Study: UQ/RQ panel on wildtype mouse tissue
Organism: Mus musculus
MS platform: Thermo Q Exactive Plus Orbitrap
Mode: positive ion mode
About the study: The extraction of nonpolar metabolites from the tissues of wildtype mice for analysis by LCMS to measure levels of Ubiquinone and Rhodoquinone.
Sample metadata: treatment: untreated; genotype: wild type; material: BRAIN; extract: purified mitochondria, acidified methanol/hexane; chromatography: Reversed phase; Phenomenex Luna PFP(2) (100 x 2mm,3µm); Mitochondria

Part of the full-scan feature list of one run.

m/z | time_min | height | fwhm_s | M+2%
638.166 | 0.69 | 4.8e4 | 1 | -
801.686 | 0.69 | 4.3e4 | 6 | -
616.186 | 0.69 | 1.7e5 | 6 | 43
764.394 | 0.69 | 1.2e5 | 2 | 22
661.317 | 0.69 | 5.7e4 | 1 | -
622.215 | 0.69 | 3.8e4 | 1 | -
648.196 | 0.69 | 4.4e4 | 1 | -
610.252 | 0.70 | 1.3e5 | 4 | -
657.360 | 0.70 | 8.9e4 | 2 | -
626.214 | 0.70 | 7.7e4 | 5 | -
625.206 | 0.70 | 4.6e4 | 5 | -
658.377 | 0.70 | 4.2e4 | 2 | -
621.212 | 0.70 | 8.6e4 | 4 | -
810.910 | 0.70 | 5.2e4 | 2 | -
808.905 | 0.70 | 7.6e4 | 2 | -
796.907 | 0.70 | 6.3e4 | 2 | -
811.425 | 0.70 | 6.3e4 | 2 | -
798.917 | 0.70 | 4.0e4 | 2 | -
807.907 | 0.71 | 1.6e5 | 2 | -
795.905 | 0.71 | 1.4e5 | 2 | -
815.881 | 0.71 | 4.1e4 | 1 | -
783.903 | 0.71 | 4.6e4 | 2 | -
777.438 | 0.72 | 7.7e4 | 2 | -
803.892 | 0.72 | 4.6e4 | 2 | -
776.922 | 0.72 | 7.0e4 | 2 | -
991.573 | 0.72 | 4.3e4 | 2 | -
927.542 | 0.73 | 3.9e4 | 1 | -
890.620 | 0.73 | 3.7e4 | 1 | -
618.188 | 0.73 | 4.8e4 | 2 | -
731.395 | 0.73 | 4.1e4 | 1 | -
632.228 | 0.73 | 6.5e4 | 4 | 51
624.197 | 0.73 | 5.4e4 | 3 | -
611.258 | 0.73 | 4.3e4 | 3 | -
608.226 | 0.74 | 6.2e4 | 4 | -
654.223 | 0.74 | 3.9e4 | 2 | -
648.203 | 0.74 | 8.4e4 | 4 | -
741.524 | 0.74 | 6.2e4 | 4 | -
993.547 | 0.74 | 3.9e4 | 1 | -
602.199 | 0.74 | 1.5e5 | 3 | -
876.555 | 0.74 | 7.8e4 | 2 | -
